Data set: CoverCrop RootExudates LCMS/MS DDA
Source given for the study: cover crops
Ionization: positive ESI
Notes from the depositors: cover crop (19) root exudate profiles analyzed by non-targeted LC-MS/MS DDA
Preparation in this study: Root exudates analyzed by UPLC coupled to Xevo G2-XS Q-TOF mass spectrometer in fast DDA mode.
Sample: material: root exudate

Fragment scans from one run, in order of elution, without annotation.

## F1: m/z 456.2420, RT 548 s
[85.103 3219] [111.037 3219] [135.122 4099] [155.802 4099] [165.137 5124] [174.149 3219] [203.110 7609] [210.223 4536] [243.117 3513] [257.141 5855] [259.162 3073] [272.212 3219] [276.176 3073] [281.089 3513] [282.195 3513] [283.234 4536] [283.266 3367] [289.195 3805] [296.172 5563] [325.126 3219] [334.139 6295] [339.267 3950] [341.114 4390] [354.195 3513] [357.145 9999] [358.341 3073] [378.186 9660] [399.176 3367] [399.247 3513] [400.202 3367] [415.205 6295] [415.222 3950] [415.274 3073] [416.213 5998] [439.299 6878]

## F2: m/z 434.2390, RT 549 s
[109.110 787] [110.109 728] [139.081 434] [191.141 931] [191.153 1863] [201.129 915] [219.134 1897] [219.146 1672] [220.154 962] [229.121 481] [233.157 517] [247.146 599] [249.063 657] [251.166 3733] [252.165 517] [252.177 528] [265.178 423] [279.159 9999] [280.165 1467] [283.190 669] [292.096 434] [293.174 434] [311.181 822] [347.155 646] [378.215 693] [393.165 740] [399.285 704] [416.277 434]

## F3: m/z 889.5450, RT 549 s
[397.148 185] [405.108 135] [410.218 157] [457.262 392] [473.293 192] [479.221 207] [485.078 143] [515.373 143] [556.254 214] [563.173 164] [563.325 135] [589.160 171] [618.664 135] [619.829 178] [638.286 314] [644.841 207] [697.338 249] [709.492 164] [768.235 235] [771.152 143] [777.411 178] [789.949 143] [791.487 264] [792.500 356] [796.385 171] [808.255 143] [813.431 164] [819.475 171] [827.008 150] [829.181 185] [848.102 143] [849.295 143] [853.333 164] [881.900 157] [886.648 178] [889.550 9999]

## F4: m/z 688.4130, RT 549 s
[89.062 677] [181.084 708] [207.068 801] [217.114 862] [244.098 646] [253.113 1324] [265.114 646] [275.108 1293] [282.155 739] [340.013 616] [344.208 770] [373.144 1047] [391.150 1232] [391.205 893] [411.280 677] [434.802 862] [435.085 801] [450.022 801] [527.079 924] [548.480 954] [573.692 770] [603.763 1755] [606.081 616] [607.355 862] [620.623 739] [648.257 616] [651.342 616] [671.323 770] [688.410 9999]

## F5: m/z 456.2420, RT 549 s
[131.081 4242] [171.983 3636] [173.076 5152] [175.152 6818] [203.180 3786] [216.129 4849] [261.135 4242] [267.138 7573] [281.200 6968] [293.210 3636] [296.160 3484] [297.158 3636] [307.147 3484] [308.292 5452] [309.237 4849] [326.156 5452] [326.182 3786] [328.146 9833] [334.190 3939] [339.184 3786] [349.075 3636] [353.203 3484] [356.149 3786] [358.145 4544] [360.773 3484] [379.093 4544] [384.204 4544] [411.249 3636] [412.279 3484] [415.192 8370] [415.204 5757] [415.244 7423] [415.300 3636] [416.192 9999] [438.316 5000] [439.309 3484]

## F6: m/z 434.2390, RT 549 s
[95.090 967] [98.030 1511] [111.085 665] [187.121 806] [191.149 1741] [219.141 4101] [220.146 826] [223.094 1188] [247.131 967] [251.168 6928] [265.186 2539] [279.158 9999] [279.170 5566] [280.166 651] [281.106 785] [284.205 1551] [289.211 785] [291.222 1007] [311.190 826] [316.151 665] [321.246 725] [322.114 1208] [325.206 806] [334.245 705] [343.227 604] [345.287 665] [346.112 987] [347.292 947] [373.300 1181] [374.241 826] [377.218 604] [388.187 1088] [393.208 846] [393.244 725] [416.262 1128] [434.238 846]

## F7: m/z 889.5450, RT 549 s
[99.040 195] [159.116 195] [301.165 195] [308.220 217] [321.131 282] [365.086 260] [395.142 499] [421.246 260] [447.123 228] [451.155 228] [475.266 228] [512.395 195] [569.323 206] [590.767 249] [595.995 217] [599.200 423] [626.362 217] [629.888 260] [642.354 217] [666.321 206] [686.368 217] [703.224 228] [709.382 217] [709.477 803] [710.126 195] [711.194 217] [716.859 456] [773.768 228] [786.061 293] [804.488 217] [808.283 304] [835.729 249] [849.538 325] [872.480 412] [885.531 206] [889.556 9999]

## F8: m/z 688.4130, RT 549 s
[113.092 5368] [115.076 4880] [133.091 5368] [163.125 9999] [175.100 8293] [210.115 5855] [222.148 6343] [251.166 5124] [265.101 5124] [265.126 7805] [269.086 6586] [272.170 6099] [277.218 6099] [309.191 5368] [309.729 5855] [326.275 5124] [341.070 6586] [357.162 7805] [358.143 7318] [376.022 5855] [379.225 9024] [385.125 4880] [397.139 5368] [437.250 6099] [454.135 4880] [455.160 5368] [459.258 5855] [537.339 5855] [567.734 4880] [602.999 8049] [606.967 5368] [606.990 4880] [645.340 6343] [647.334 5611] [666.829 4880] [671.308 5855]

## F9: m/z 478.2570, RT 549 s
[74.027 3589] [100.114 3461] [169.080 2820] [191.145 3207] [196.168 3461] [221.136 2692] [241.112 2692] [249.074 3334] [259.034 8591] [260.141 3078] [270.155 3078] [274.239 3207] [275.161 2820] [292.199 4232] [314.130 3078] [351.119 9999] [355.126 7305] [359.165 2692] [360.229 3589] [375.167 2692] [388.254 2692] [388.734 6541] [389.247 6155] [391.315 3589] [396.389 2820] [396.986 2692] [404.431 4359] [421.216 3974] [429.239 5385] [431.262 3207] [438.201 6025] [438.272 2692] [456.760 6025] [460.275 5127] [460.347 3078] [461.282 6923]

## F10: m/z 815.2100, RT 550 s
[204.941 2855] [226.065 2713] [229.052 4425] [239.151 2713] [247.104 7995] [411.353 3000] [426.794 2855] [475.213 2713] [478.259 2713] [481.266 2713] [497.186 3285] [523.275 5140] [542.111 9999] [547.225 3000] [573.296 3427] [609.397 3427] [634.281 3427] [641.169 6140] [658.378 6425] [665.374 3427] [673.474 3427] [675.381 5000] [697.367 6710] [715.175 3855] [717.335 3570] [734.771 2713] [769.411 2713] [774.365 2855] [775.233 2713] [775.448 6855] [786.418 4855] [796.392 7425] [797.429 3000] [797.468 2855] [807.745 2855] [811.014 2713]

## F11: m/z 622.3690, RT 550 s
[89.062 687] [144.077 981] [162.050 1496] [186.079 540] [215.134 1349] [229.138 613] [231.135 589] [273.149 515] [279.122 736] [279.165 515] [326.147 491] [327.248 1938] [341.179 491] [343.215 491] [345.150 687] [346.108 760] [367.230 540] [374.201 564] [407.203 809] [429.344 589] [446.189 687] [456.770 564] [484.314 564] [501.308 638] [508.297 956] [523.230 1079] [538.329 858] [560.325 515] [576.321 662] [582.015 589] [582.294 711] [583.012 736] [583.286 589] [587.374 1153] [613.340 589] [622.372 9999]

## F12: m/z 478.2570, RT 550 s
[69.068 2149] [97.068 3177] [107.084 2336] [111.080 2336] [161.097 2336] [171.012 2149] [174.056 2149] [189.120 2242] [209.105 9621] [235.136 2523] [237.155 2990] [261.052 3270] [282.203 2710] [296.980 3270] [319.269 2616] [361.783 2336] [371.161 3455] [388.253 4113] [391.131 2336] [392.214 2336] [393.193 2149] [396.140 2336] [429.244 9999] [430.742 2990] [432.327 3364] [437.224 2896] [438.235 2429] [461.305 2149] [461.330 5047]

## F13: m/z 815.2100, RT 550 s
[171.045 182] [177.116 200] [207.059 172] [229.049 163] [279.066 163] [333.207 545] [415.102 209] [419.254 182] [445.486 191] [463.308 272] [489.354 236] [525.254 182] [538.381 218] [601.124 281] [605.336 182] [607.238 445] [641.338 218] [642.159 209] [647.376 390] [652.218 363] [652.836 309] [659.247 236] [679.419 172] [680.700 499] [701.390 182] [736.040 263] [751.475 172] [755.434 191] [765.721 245] [768.424 172] [768.831 182] [770.281 227] [779.015 182] [797.188 182] [797.454 236] [815.220 9999]

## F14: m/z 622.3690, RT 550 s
[108.054 5155] [145.088 4373] [149.147 6716] [207.142 3595] [230.111 3439] [239.132 8435] [250.218 4062] [261.122 4844] [310.025 3280] [318.151 3906] [319.149 3280] [372.089 3439] [377.251 5470] [387.147 3280] [388.164 3750] [404.256 5626] [409.270 9999] [428.152 3750] [441.659 3439] [444.180 5937] [452.201 5626] [469.346 5626] [482.265 4688] [528.326 3439] [539.762 4218] [573.258 3280] [576.859 3750] [577.358 3280] [582.365 4062] [583.038 5781] [593.857 3750] [604.316 4218] [605.367 3439] [605.417 8280] [605.446 3439] [612.022 3906]

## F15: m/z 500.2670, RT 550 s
[69.074 3333] [105.072 3333] [110.028 3076] [170.199 3717] [185.068 9999] [192.111 3076] [206.117 3076] [210.084 5767] [222.156 7179] [254.837 5259] [255.198 4486] [255.224 9999] [258.237 3076] [264.134 3590] [341.145 3076] [372.230 4872] [378.196 3206] [391.170 7052] [397.223 3463] [399.115 4616] [399.277 5640] [410.259 3463] [418.157 3333] [418.335 4230] [419.114 3333] [420.130 6539] [432.298 3206] [437.172 4743] [437.352 3206] [439.287 4704] [439.304 3372] [451.264 5386] [460.738 4230] [461.222 3333] [482.372 3463]

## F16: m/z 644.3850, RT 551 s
[145.096 708] [191.180 743] [203.108 849] [207.074 1204] [253.179 991] [266.107 708] [331.122 849] [407.236 779] [436.216 779] [438.964 708] [442.225 885] [458.300 743] [475.230 956] [478.694 1098] [481.733 1132] [489.723 1027] [526.744 708] [540.256 921] [544.020 1168] [546.324 1946] [564.862 885] [577.386 708] [579.904 743] [580.288 779] [586.323 2726] [601.447 743] [603.821 921] [608.265 1125] [623.026 921] [627.345 921] [627.373 708] [636.396 885] [644.377 9999]

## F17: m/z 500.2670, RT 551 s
[97.074 6369] [123.040 3324] [161.093 2308] [165.091 2215] [195.073 3971] [205.134 4062] [209.078 2400] [210.089 9999] [263.134 2400] [301.901 3416] [310.019 8767] [311.123 3324] [322.255 3047] [330.204 2400] [355.997 3601] [359.188 2492] [362.301 3877] [393.313 2215] [395.245 2308] [399.228 3047] [401.236 2215] [410.253 7386] [411.266 2769] [419.667 4154] [420.122 4246] [428.143 2955] [435.219 3416] [440.223 3508] [451.260 5722] [457.343 2492] [469.279 2400] [473.945 2215] [482.293 2215]

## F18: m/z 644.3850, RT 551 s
[115.042 1058] [133.091 725] [173.078 967] [191.107 635] [203.179 786] [205.106 846] [235.218 695] [252.088 635] [256.069 816] [257.037 605] [260.096 665] [277.066 605] [314.268 605] [349.208 725] [351.280 635] [364.160 605] [378.197 665] [401.472 786] [434.175 756] [444.043 695] [461.231 876] [512.274 605] [527.282 756] [544.784 635] [546.326 1058] [551.058 756] [564.076 695] [570.407 605] [589.087 605] [598.327 665] [604.187 605] [607.337 937] [608.416 1028] [631.078 756] [641.384 665] [644.380 9999]

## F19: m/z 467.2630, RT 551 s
[71.087 3094] [89.059 5230] [112.108 3094] [142.162 2562] [151.046 3627] [155.131 2134] [161.133 2987] [167.116 2241] [193.163 2455] [219.029 2134] [231.145 2455] [239.147 2987] [249.183 2455] [284.123 3201] [299.060 2134] [303.159 3094] [306.280 2668] [307.235 2348] [339.241 2882] [355.125 2241] [365.149 7040] [365.233 2241] [385.855 2455] [385.869 2134] [388.270 2455] [398.390 2455] [399.234 2668] [403.309 2775] [407.218 3094] [407.262 2241] [409.231 6830] [411.246 2455] [421.280 3201] [438.287 3520] [458.477 2241] [467.260 9999]

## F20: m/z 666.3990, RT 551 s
[129.090 426] [147.005 1136] [233.153 446] [257.107 446] [259.923 487] [284.077 446] [285.071 446] [289.035 426] [344.256 629] [353.189 487] [355.093 487] [389.233 1076] [394.220 589] [405.219 649] [417.172 467] [425.174 487] [437.138 1279] [442.141 507] [446.229 446] [526.225 467] [529.152 771] [554.356 426] [559.670 528] [564.611 507] [567.320 792] [575.187 446] [590.255 426] [596.852 507] [606.474 589] [609.318 487] [616.306 446] [621.129 487] [631.364 426] [634.274 446] [649.272 467] [666.401 9999]

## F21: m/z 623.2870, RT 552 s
[89.065 5776] [90.057 4663] [185.131 5554] [202.142 6663] [205.084 5332] [218.134 9105] [229.198 6888] [235.128 4220] [245.120 5110] [247.179 8883] [257.135 4220] [259.175 5554] [319.189 9105] [339.129 6663] [353.988 5776] [354.246 3998] [365.206 4442] [377.225 4663] [403.229 7996] [464.277 4442] [496.187 4442] [505.305 4442] [511.222 6219] [523.313 6441] [532.070 4442] [540.753 3998] [540.786 5110] [547.136 4663] [555.273 4663] [559.069 4220] [563.273 4663] [565.241 3998] [565.390 5554] [577.333 4442] [587.323 9999]

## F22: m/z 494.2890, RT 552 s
[106.075 9999] [124.075 4340] [141.069 4530] [171.975 3963] [173.058 4906] [196.860 4530] [209.113 6226] [236.214 4906] [237.077 6603] [239.106 4530] [256.261 4906] [285.973 6793] [324.144 4530] [337.049 4906] [364.277 4716] [369.131 8303] [369.146 5097] [371.116 6603] [377.113 4340] [380.049 3963] [392.198 4340] [394.255 4530] [396.175 5283] [412.131 5097] [413.130 7550] [416.302 5473] [432.319 4151] [433.338 6603] [437.256 6983] [437.334 4151] [440.227 6603] [453.100 7169] [453.223 3963] [453.252 5659] [476.307 8303] [477.341 5659]

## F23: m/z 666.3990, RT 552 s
[182.075 2916] [202.086 3332] [249.143 4167] [303.247 9999] [317.201 5553] [324.139 3611] [329.129 7081] [338.157 3748] [357.144 3472] [368.172 3472] [371.225 2916] [385.172 3193] [397.181 3056] [406.967 2916] [412.261 3332] [413.204 3748] [414.216 2776] [472.901 3888] [500.182 3748] [503.373 2916] [520.291 2916] [525.263 4862] [527.358 4720] [528.280 3472] [531.810 3193] [532.979 3332] [578.288 3472] [592.314 7223] [596.187 3611] [600.378 4720] [606.245 3332] [608.205 3611] [632.362 2916] [645.998 4583] [648.399 7360] [657.862 4444]

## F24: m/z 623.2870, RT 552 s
[233.138 4897] [234.169 5306] [254.031 4491] [278.140 4696] [295.170 4897] [322.706 5920] [327.163 4696] [335.171 4491] [337.152 8369] [353.203 4696] [396.166 9999] [406.076 4491] [428.239 5102] [429.219 5715] [431.233 6125] [449.155 6125] [457.204 6125] [459.181 5102] [477.345 6534] [489.770 5306] [495.419 6534] [509.296 6326] [524.211 5102] [533.365 4491] [555.267 5511] [561.367 6125] [563.262 5306] [563.309 5511] [563.401 4696] [582.382 7755] [603.297 4897] [605.292 9187] [606.264 4491]

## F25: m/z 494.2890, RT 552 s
[133.079 4149] [210.155 5071] [215.080 3689] [220.098 3689] [225.104 3689] [228.136 3536] [236.057 5379] [239.096 3689] [281.174 6148] [287.004 4302] [288.059 9532] [291.127 4149] [296.160 4289] [299.233 7073] [327.123 3841] [335.217 3536] [340.178 4458] [370.954 3689] [371.220 6761] [372.106 8805] [380.355 5996] [382.226 7994] [395.230 3689] [403.290 5840] [406.219 4302] [412.125 4860] [415.252 3997] [422.312 4149] [433.323 3689] [436.193 3536] [453.000 5071] [454.135 3689] [454.214 3536] [455.247 4458] [477.326 4149] [494.283 9999]

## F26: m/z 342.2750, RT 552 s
[78.982 3576] [78.988 3171] [81.075 3494] [105.035 4146] [108.069 2682] [109.105 1951] [131.049 1951] [135.120 2357] [141.100 2682] [145.104 4714] [149.095 4333] [157.101 3008] [163.111 3576] [177.130 1951] [191.107 2357] [198.050 2600] [200.150 2682] [201.137 3983] [219.137 9999] [228.135 1788] [241.124 2519] [242.202 3331] [243.213 2357] [255.116 3252] [268.169 2357] [283.262 1946] [283.272 1951] [286.154 1869] [296.244 1951] [297.312 2763] [302.235 2439] [324.163 2032] [324.204 1951] [325.229 2926] [326.196 2032] [338.692 3576]

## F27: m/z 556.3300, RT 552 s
[137.138 6912] [147.001 3529] [151.107 3824] [157.060 3382] [205.137 3087] [209.150 3971] [212.176 4119] [252.209 3235] [295.173 8974] [323.164 3235] [339.106 3529] [341.291 3824] [368.874 5441] [377.214 3824] [377.233 3677] [387.082 4708] [388.149 3529] [391.176 9999] [405.231 3382] [406.231 5589] [410.279 3087] [413.705 5736] [415.160 3971] [425.249 4119] [437.193 3087] [438.231 8090] [439.210 3677] [456.737 4119] [457.264 4708] [473.173 5147] [475.556 4119] [491.194 3235] [520.307 3235] [538.265 3824] [545.841 3235] [547.791 4708]

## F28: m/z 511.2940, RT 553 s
[89.060 4206] [109.059 1957] [112.108 2813] [137.024 3424] [142.087 3424] [149.098 3228] [157.067 2446] [166.945 2153] [167.108 2641] [178.166 2446] [205.124 3327] [227.150 9489] [265.105 2348] [267.041 2641] [269.161 3132] [279.132 3914] [301.179 2153] [342.048 4206] [346.206 2055] [347.826 5184] [347.917 3132] [349.207 2348] [352.124 3718] [354.269 2837] [388.244 2544] [408.229 2055] [425.123 2055] [430.217 2544] [432.293 2936] [433.307 2446] [455.754 3619] [466.369 5969] [471.278 2153] [489.237 2348] [495.346 2153] [511.288 9999]

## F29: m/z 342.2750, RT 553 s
[83.088 1556] [95.051 3556] [95.089 3407] [102.096 2223] [107.082 1852] [119.089 1556] [121.100 1852] [125.101 2371] [135.121 3482] [146.960 2297] [151.113 1703] [158.069 2297] [160.108 2000] [172.115 2445] [175.110 1778] [187.084 2000] [188.110 1630] [190.091 1852] [191.141 9999] [215.147 1703] [231.117 1926] [233.150 1778] [238.147 2148] [247.130 4000] [255.081 1556] [283.114 1852] [283.264 1556] [286.208 2666] [296.257 2297] [299.110 3852] [301.061 1703] [301.082 3852] [301.093 1556] [306.218 3037] [324.273 3037] [342.279 2890]

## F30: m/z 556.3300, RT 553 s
[100.112 3381] [109.104 4558] [121.105 4413] [131.076 8678] [142.159 4851] [143.100 4413] [189.093 4851] [279.091 4558] [279.186 3381] [285.181 3381] [289.161 9999] [296.147 3676] [313.179 5293] [361.112 4118] [364.190 4265] [373.213 3381] [373.261 5734] [374.204 3530] [376.254 4118] [379.277 3530] [387.204 6911] [393.212 3823] [401.189 5586] [413.081 3530] [447.253 4851] [455.807 6618] [461.289 3823] [467.345 3823] [475.155 5293] [496.296 8381] [515.287 6027] [516.355 6027] [522.317 6325] [523.831 3969] [526.296 3969] [541.967 4851]
